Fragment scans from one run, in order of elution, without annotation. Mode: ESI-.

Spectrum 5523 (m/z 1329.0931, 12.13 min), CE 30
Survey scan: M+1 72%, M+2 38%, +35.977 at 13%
x <- c(1239.0247, 304.2394, 711.5552, 984.7537, 711.6970, 333.8689, 259.8963, 595.7824, 274.0629, 207.1062, 236.1294)
ab <- c(10000, 6846, 2441, 2290, 1897, 1554, 1549, 1530, 1506, 1449, 1426)

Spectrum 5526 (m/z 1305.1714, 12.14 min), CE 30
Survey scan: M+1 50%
x <- c(304.2650, 304.2277, 711.6199, 728.1072, 325.3030, 132.9281, 144.0778, 142.9254)
ab <- c(10000, 9927, 6182, 5635, 4927, 4775, 4314, 4287)

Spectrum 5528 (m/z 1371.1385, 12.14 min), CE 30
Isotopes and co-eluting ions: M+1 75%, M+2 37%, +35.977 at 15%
x <- c(1239.0531, 304.2463, 131.0892, 861.7061, 404.7205, 205.9178, 108.0581)
ab <- c(10000, 6455, 2080, 1260, 1156, 1146, 1051)

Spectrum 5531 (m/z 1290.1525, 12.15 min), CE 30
x <- c(304.2632, 711.5718, 327.0566, 93.0616, 171.9728, 167.0561, 652.5922, 118.1318, 169.8874)
ab <- c(10000, 3794, 3066, 2788, 2786, 2756, 2659, 2615, 2549)

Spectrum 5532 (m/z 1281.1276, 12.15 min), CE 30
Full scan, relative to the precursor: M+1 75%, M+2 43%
x <- c(304.2515, 711.5550, 1159.6320, 725.2118, 1150.3665, 206.0948, 111.9818)
ab <- c(10000, 2524, 2086, 1990, 1986, 1836, 1793)

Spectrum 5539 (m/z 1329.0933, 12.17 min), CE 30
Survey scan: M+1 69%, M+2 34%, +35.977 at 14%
x <- c(1239.0377, 304.2313, 304.2716, 813.8012, 536.0583, 72.9038, 131.0874, 142.0562)
ab <- c(10000, 4597, 2832, 1484, 1355, 1342, 1312, 1251)

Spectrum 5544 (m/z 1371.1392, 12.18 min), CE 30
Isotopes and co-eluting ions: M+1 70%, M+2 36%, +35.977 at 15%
x <- c(1239.0381, 304.2282, 304.2689, 131.0887, 984.7364, 1131.0383, 486.0617, 135.8728, 177.1622, 120.0392, 97.9373)
ab <- c(10000, 2854, 2576, 2144, 1882, 1395, 1257, 1246, 1216, 1109, 1063)

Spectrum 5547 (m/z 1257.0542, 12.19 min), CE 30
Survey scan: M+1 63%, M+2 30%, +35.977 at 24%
x <- c(1239.0492, 304.2368, 711.5092, 984.7492, 1116.0883, 246.1745, 139.1402, 126.0197)
ab <- c(10000, 6714, 2091, 2081, 1633, 1488, 1395, 1304)

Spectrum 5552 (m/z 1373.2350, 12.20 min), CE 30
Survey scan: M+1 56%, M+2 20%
x <- c(1241.0341, 304.2297, 711.9431, 304.2703, 391.8184, 71.8877, 1111.1797, 605.9047, 314.8766)
ab <- c(10000, 9780, 5142, 5010, 3374, 2976, 2898, 2815, 2671)

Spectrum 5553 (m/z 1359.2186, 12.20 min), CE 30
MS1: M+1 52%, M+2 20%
x <- c(304.2316, 111.8634, 308.7389, 390.7017, 89.9240, 212.1206)
ab <- c(10000, 2637, 2632, 2432, 2159, 2087)

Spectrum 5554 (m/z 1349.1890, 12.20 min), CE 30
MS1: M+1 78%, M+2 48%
x <- c(304.2291, 304.2701, 711.5366, 228.2644, 1129.7853, 130.8969, 174.1939)
ab <- c(10000, 8359, 7393, 5386, 5127, 4949, 4846)

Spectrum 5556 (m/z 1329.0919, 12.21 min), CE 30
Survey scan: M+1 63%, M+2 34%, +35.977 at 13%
x <- c(1239.0310, 304.2622, 304.2219, 162.0213, 162.0057, 91.9976, 196.2047)
ab <- c(10000, 9521, 3965, 2825, 2329, 2284, 2223)

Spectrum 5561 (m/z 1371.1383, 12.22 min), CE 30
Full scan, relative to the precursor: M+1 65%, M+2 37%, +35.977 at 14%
x <- c(1239.0410, 304.2387, 131.0884, 984.7488, 231.0672, 711.9833, 88.1149, 948.3521, 158.9666)
ab <- c(10000, 4182, 1952, 1331, 990, 958, 958, 867, 778)

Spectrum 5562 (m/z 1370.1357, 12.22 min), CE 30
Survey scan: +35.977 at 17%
x <- c(1238.0372, 304.2285, 304.2692, 983.7494, 711.5593, 508.3180, 544.1718, 120.1124, 427.8922, 172.9127, 102.8833)
ab <- c(10000, 3264, 2412, 2112, 2089, 1663, 1561, 1263, 1190, 1158, 1101)

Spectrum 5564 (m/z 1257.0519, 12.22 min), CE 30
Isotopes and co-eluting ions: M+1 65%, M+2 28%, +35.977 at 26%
x <- c(1239.0490, 304.2362, 984.7420, 711.4729, 1065.4995, 812.1334, 128.9305, 91.8864, 199.8646)
ab <- c(10000, 5562, 3254, 1942, 1685, 1549, 1526, 1482, 1409)

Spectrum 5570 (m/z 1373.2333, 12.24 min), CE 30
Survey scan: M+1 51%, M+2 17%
x <- c(304.2311, 1241.0378, 787.1638, 475.6734, 1359.1016, 143.0251, 673.4301, 131.0879, 306.3257, 90.8781, 352.9497)
ab <- c(10000, 5190, 3699, 2986, 2969, 2886, 2798, 2686, 2532, 2487, 2479)

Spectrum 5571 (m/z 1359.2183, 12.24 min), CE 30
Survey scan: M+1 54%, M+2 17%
x <- c(304.2432, 711.5824, 1329.8868, 451.7171, 246.1314, 426.6820, 126.9393)
ab <- c(10000, 3291, 2568, 2491, 2421, 2198, 2157)

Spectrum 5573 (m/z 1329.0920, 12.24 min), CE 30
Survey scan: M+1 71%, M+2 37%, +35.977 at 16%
x <- c(1239.0283, 304.2498, 711.5972, 1275.1392, 546.3856, 711.7353, 790.0950)
ab <- c(10000, 7466, 2010, 1772, 1696, 1541, 1504)

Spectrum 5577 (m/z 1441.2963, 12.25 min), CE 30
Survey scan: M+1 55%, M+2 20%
x <- c(304.2314, 437.6256, 712.4346, 1038.3999, 105.7621, 136.2708, 74.6578)
ab <- c(10000, 3660, 3533, 3445, 3093, 2749, 2620)

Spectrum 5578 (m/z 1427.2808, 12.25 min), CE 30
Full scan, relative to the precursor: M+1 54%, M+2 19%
x <- c(304.2563, 546.8199, 487.8377, 1159.3142, 644.3966, 141.9365, 154.1323)
ab <- c(10000, 3064, 2820, 2808, 2573, 2339, 2170)

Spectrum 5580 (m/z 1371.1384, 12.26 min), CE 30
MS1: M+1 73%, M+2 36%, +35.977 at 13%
x <- c(1239.0414, 304.2515, 984.7474, 534.2543, 131.0884, 1124.6219, 332.1455, 1249.5594, 262.0563, 148.1033, 78.9971, 108.9296, 187.2428, 96.0854)
ab <- c(10000, 5063, 4026, 1160, 1143, 1015, 1002, 967, 964, 904, 895, 850, 798, 785)

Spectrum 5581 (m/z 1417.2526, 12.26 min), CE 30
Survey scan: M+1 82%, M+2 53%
x <- c(304.2362, 304.2703, 510.5489, 858.0026, 224.7831, 329.2075)
ab <- c(10000, 3149, 3049, 2871, 2754, 2729)

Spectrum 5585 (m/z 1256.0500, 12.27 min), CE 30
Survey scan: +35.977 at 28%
x <- c(1238.0376, 304.2352, 983.7430, 299.9111, 795.5212, 1023.9003, 104.0492, 966.9283, 260.1523)
ab <- c(10000, 4446, 3694, 1232, 1174, 1173, 1128, 1113, 950)

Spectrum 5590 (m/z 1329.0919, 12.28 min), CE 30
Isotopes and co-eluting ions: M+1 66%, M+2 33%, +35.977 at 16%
x <- c(1239.0317, 304.2501, 984.7415, 303.8019, 966.2294, 400.3803, 660.8129, 741.4819, 89.0416, 125.9008, 477.4470, 107.8656)
ab <- c(10000, 7495, 2477, 1885, 1562, 1516, 1436, 1432, 1406, 1401, 1340, 1276)

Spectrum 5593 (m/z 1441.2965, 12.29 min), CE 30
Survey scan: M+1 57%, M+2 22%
x <- c(304.2549, 711.5702, 1078.2891, 256.7439, 921.7343, 193.0451, 886.3727, 183.9523)
ab <- c(10000, 2878, 2583, 2301, 2174, 2157, 2142, 1981)

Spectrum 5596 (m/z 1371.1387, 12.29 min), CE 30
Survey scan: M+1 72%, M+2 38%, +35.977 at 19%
x <- c(1239.0383, 304.2295, 304.2706, 711.5486)
ab <- c(10000, 4871, 3472, 1965)

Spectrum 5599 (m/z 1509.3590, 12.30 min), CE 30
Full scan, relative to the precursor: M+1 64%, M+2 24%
x <- c(304.2662, 304.2273, 759.3067, 419.5885, 627.8447, 712.8674, 76.8698, 94.5237, 303.5125, 71.4964, 189.6202, 82.7965)
ab <- c(10000, 9487, 5596, 5591, 5430, 5107, 4956, 4900, 4800, 4612, 4597, 4373)

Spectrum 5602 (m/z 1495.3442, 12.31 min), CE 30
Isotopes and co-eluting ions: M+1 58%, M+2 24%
x <- c(304.2343, 711.4534, 87.0263, 148.0964, 219.8214, 151.9352)
ab <- c(10000, 7119, 4685, 3855, 3711, 3447)

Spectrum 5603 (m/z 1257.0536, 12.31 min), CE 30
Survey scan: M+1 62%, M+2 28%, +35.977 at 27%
x <- c(1239.0518, 304.2365, 711.3978, 984.7354, 613.1862, 373.1789, 228.7413, 96.0491, 210.2519)
ab <- c(10000, 3784, 1484, 1289, 1029, 999, 966, 927, 857)

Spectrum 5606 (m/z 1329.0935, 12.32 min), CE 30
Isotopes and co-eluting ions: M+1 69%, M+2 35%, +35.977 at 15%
x <- c(1239.0481, 304.2288, 304.2705, 1135.9170, 912.4965, 974.8889, 712.7740, 969.9074, 420.0102, 76.0939, 713.9775, 89.0650, 89.0416, 140.0793)
ab <- c(10000, 5396, 2517, 1520, 1464, 1411, 1399, 1392, 1350, 1309, 1298, 1284, 1282, 1146)

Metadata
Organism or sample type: Homo sapiens
Acquired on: Thermo Q Exactive HF hybrid Orbitrap
Study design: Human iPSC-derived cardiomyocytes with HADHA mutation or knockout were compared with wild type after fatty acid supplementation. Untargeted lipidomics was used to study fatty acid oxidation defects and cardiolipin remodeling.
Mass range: highmz
Time: 12 days
Genotype: HADHA mutant
Treatment: fatty acid supplementation
Method: reversed phase C18, negative mode
Material: iPSC-derived cardiomyocytes
Dataset: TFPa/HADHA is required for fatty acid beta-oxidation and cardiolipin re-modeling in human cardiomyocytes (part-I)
